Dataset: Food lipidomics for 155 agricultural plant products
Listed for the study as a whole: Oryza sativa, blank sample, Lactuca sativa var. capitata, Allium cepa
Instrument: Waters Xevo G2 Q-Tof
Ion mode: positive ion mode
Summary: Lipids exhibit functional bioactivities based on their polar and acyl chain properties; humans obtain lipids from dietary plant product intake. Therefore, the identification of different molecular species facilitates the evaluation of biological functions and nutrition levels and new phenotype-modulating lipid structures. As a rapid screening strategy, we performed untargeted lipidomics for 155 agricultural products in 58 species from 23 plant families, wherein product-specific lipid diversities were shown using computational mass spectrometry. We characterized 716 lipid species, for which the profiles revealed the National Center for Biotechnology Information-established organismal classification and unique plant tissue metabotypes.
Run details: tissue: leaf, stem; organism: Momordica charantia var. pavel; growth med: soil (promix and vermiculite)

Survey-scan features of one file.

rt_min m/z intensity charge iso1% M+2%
9.96 197.158 4.1e2 - - -
9.96 1440.425 3.6e2 - - -
9.96 195.121 3.6e2 - - -
9.96 142.120 5.8e2 - - -
9.96 156.138 5.4e2 - - -
9.96 715.496 3.5e2 - - -
9.97 155.119 8.5e2 - - -
9.97 1500.417 5.2e2 1 63 75
9.97 899.851 4.9e2 1 50 -
9.97 710.467 4.4e2 - - -
9.97 693.439 4.4e2 - - -
9.97 871.571 1.4e3 - - -
9.97 893.509 3.3e2 - - -
9.97 151.125 7.9e2 - - -
9.97 894.540 3.9e2 - - -
9.98 301.217 4.5e2 - - -
9.98 1020.864 8.2e2 - - -
9.98 155.123 5.1e2 - - -
9.98 756.557 5.1e2 1 54 -
9.98 427.372 4.1e2 - - -
9.98 1062.920 4.1e2 - - -
9.98 899.830 3.5e2 - - -
9.99 867.851 1.6e3 - - -
9.99 183.148 7.8e2 - - -
9.99 894.874 4.1e2 - - -
9.99 756.725 3.3e2 - - -
10.00 688.491 1.5e3 - - -
10.00 1062.902 4.0e2 - - -
10.00 1008.898 4.8e2 - - -
10.01 710.461 5.4e2 - - -
10.01 716.525 5.2e2 - - -
10.01 868.862 4.2e2 - - -
10.01 873.569 6.8e2 - - -
10.01 207.158 5.1e2 - - -
10.01 338.340 3.6e2 - - -
10.01 871.786 3.7e2 - - -
10.01 167.033 3.4e2 - - -
10.02 872.582 9.4e2 - - -
10.02 900.844 4.5e2 - - -
10.02 427.378 6.3e2 - - -
10.02 171.139 4.7e2 - - -
10.02 285.213 4.4e2 - - -
10.02 170.159 3.8e2 - - -
10.02 756.575 3.5e2 - - -
10.02 695.453 3.5e2 - - -
10.03 427.372 6.1e2 - - -
10.03 450.356 3.6e2 - - -
10.04 392.289 5.9e2 - - -
10.04 758.566 3.3e2 - - -
10.05 183.153 5.7e2 - - -
10.05 716.419 4.4e2 - - -
10.05 872.560 6.9e2 - - -
10.05 712.491 6.3e2 1 66 -
10.06 158.155 5.7e2 - - -
10.06 895.547 5.0e2 - - -
10.06 690.513 6.6e2 - - -
10.06 958.891 5.9e2 - - -
10.06 537.441 4.3e2 - - -
10.06 867.856 3.7e2 - - -
10.07 893.513 4.9e2 - - -
10.07 156.140 4.6e2 - - -
10.07 907.506 3.6e2 1 62 -
10.08 129.104 7.0e2 - - -
10.08 712.482 5.7e2 - - -
10.08 301.217 5.0e2 - - -
10.08 170.120 4.1e2 - - -
10.09 188.955 1.1e3 - - -
10.09 183.148 8.6e2 - - -
10.09 171.150 7.6e2 - - -
10.09 137.108 6.0e2 - - -
10.09 139.121 5.5e2 - - -
10.09 279.156 4.1e2 - - -
10.09 866.838 4.1e2 - - -
10.09 199.172 3.7e2 - - -
10.10 714.500 6.4e2 1 42 -
10.10 114.093 1.1e3 - - -
10.10 188.958 7.2e2 - - -
10.10 142.124 5.2e2 - - -
10.10 920.865 4.6e2 - - -
10.10 536.421 4.5e2 - - -
10.11 139.126 4.6e2 - - -
10.11 392.283 4.1e2 - - -
10.11 690.525 3.3e2 - - -
10.11 689.500 5.4e2 - - -
10.11 894.554 4.0e2 1 76 -
10.12 959.881 8.5e2 - - -
10.12 710.476 5.3e2 - - -
10.12 149.932 1.3e3 - - -
10.12 170.135 6.4e2 - - -
10.12 338.346 3.8e2 - - -
10.12 894.526 3.4e2 - - -
10.13 693.452 5.2e2 - - -
10.13 691.537 3.9e2 - - -
10.13 450.357 3.7e2 - - -
10.13 960.888 3.5e2 - - -
10.14 183.152 6.5e2 - - -
10.14 129.107 4.2e2 - - -
10.15 909.883 4.9e2 - - -
10.15 693.439 4.6e2 - - -
10.15 715.490 5.8e2 - - -
10.15 158.158 3.3e2 - - -
10.16 118.086 4.9e2 - - -
10.16 158.151 4.2e2 - - -
10.16 1222.092 8.8e2 - - -
10.16 170.152 4.2e2 - - -
10.16 984.915 4.1e2 - - -
10.17 207.158 4.1e2 - - -
10.17 188.962 5.2e2 - - -
10.17 279.161 4.1e2 - - -
10.17 537.447 3.9e2 - - -
10.18 1221.096 8.6e2 - - -
10.18 1223.121 5.2e2 - - -
10.18 199.167 4.3e2 - - -
10.18 908.880 4.1e2 - - -
10.19 714.509 5.5e2 - - -
10.19 695.462 4.2e2 - - -
10.19 450.350 3.4e2 - - -
10.19 673.480 5.5e2 - - -
10.20 301.217 6.0e2 - - -
10.20 758.563 3.5e2 - - -
10.21 536.436 1.0e3 - - -
10.21 712.493 6.1e2 - - -
10.21 710.477 5.6e2 - - -
10.21 217.105 3.8e2 - - -
10.21 871.573 1.4e3 - - -
10.21 190.958 9.8e2 - - -
10.21 1049.918 8.5e2 - - -
10.21 129.104 6.9e2 - - -
10.21 884.841 4.5e2 - - -
10.22 690.506 8.0e2 - - -
10.22 908.860 5.8e2 - - -
10.22 151.125 5.0e2 - - -
10.22 573.490 3.7e2 - - -
10.22 137.110 3.6e2 - - -
10.22 880.877 3.5e2 - - -
10.22 158.154 3.6e2 - - -
10.22 690.497 7.8e2 - - -
10.23 689.484 5.6e2 - - -
10.23 881.857 4.3e2 - - -
10.23 209.080 4.2e2 - - -
10.23 1048.902 1.3e3 - - -
10.23 710.467 5.0e2 - - -
10.23 895.525 3.4e2 - - -
10.24 121.122 6.5e2 - - -
10.24 712.483 5.3e2 - - -
10.24 836.816 3.7e2 - - -
10.25 872.573 8.7e2 - - -
10.25 893.539 7.6e2 - - -
10.25 756.556 7.4e2 - - -
10.25 892.530 4.0e2 - - -
10.25 188.956 1.0e3 - - -
10.25 689.499 7.7e2 - - -
10.25 392.284 7.5e2 - - -
10.25 778.539 5.0e2 - - -
10.25 1050.924 3.6e2 - - -
10.25 758.550 3.5e2 - - -
10.26 125.106 6.4e2 - - -
10.26 808.802 3.8e2 - - -
10.26 909.856 3.4e2 - - -
10.26 1049.903 8.4e2 - - -
10.26 757.558 3.9e2 - - -
10.26 873.572 3.7e2 - - -
10.26 167.031 3.5e2 - - -
10.27 893.534 9.4e2 - - -
10.27 908.826 8.2e2 - - -
10.27 427.375 5.0e2 - - -
10.27 183.152 4.4e2 - - -
10.27 338.340 3.6e2 - - -
10.28 147.932 1.3e3 - - -
10.28 1090.941 5.7e2 - - -
10.28 129.103 6.9e2 - - -
10.28 892.545 4.9e2 - - -
10.28 156.139 4.0e2 - - -
10.28 907.513 3.4e2 - - -
10.29 155.114 8.3e2 - - -
10.29 714.508 4.9e2 - - -
10.29 1575.427 5.0e2 - - -
10.29 691.510 4.3e2 - - -
10.29 873.582 3.7e2 - - -
10.29 794.782 3.6e2 - - -
10.29 1091.955 3.5e2 - - -
10.29 171.147 8.1e2 - - -
10.29 893.552 7.7e2 - - -
10.29 427.367 5.9e2 - - -
10.29 190.949 4.5e2 - - -
10.29 575.497 4.1e2 - - -
10.29 199.164 3.5e2 - - -
10.30 908.859 7.5e2 - - -
10.31 934.882 5.0e2 - - -
10.31 188.965 4.9e2 - - -
10.31 170.157 4.7e2 - - -
10.31 125.108 7.4e2 - - -
10.31 710.467 7.2e2 - - -
10.31 688.507 6.3e2 - - -
10.31 1574.441 5.4e2 - - -
10.31 1572.441 3.8e2 - - -
10.32 149.930 1.2e3 - - -
10.32 910.869 5.1e2 - - -
10.32 149.933 7.2e2 - - -
10.32 142.124 3.9e2 - - -
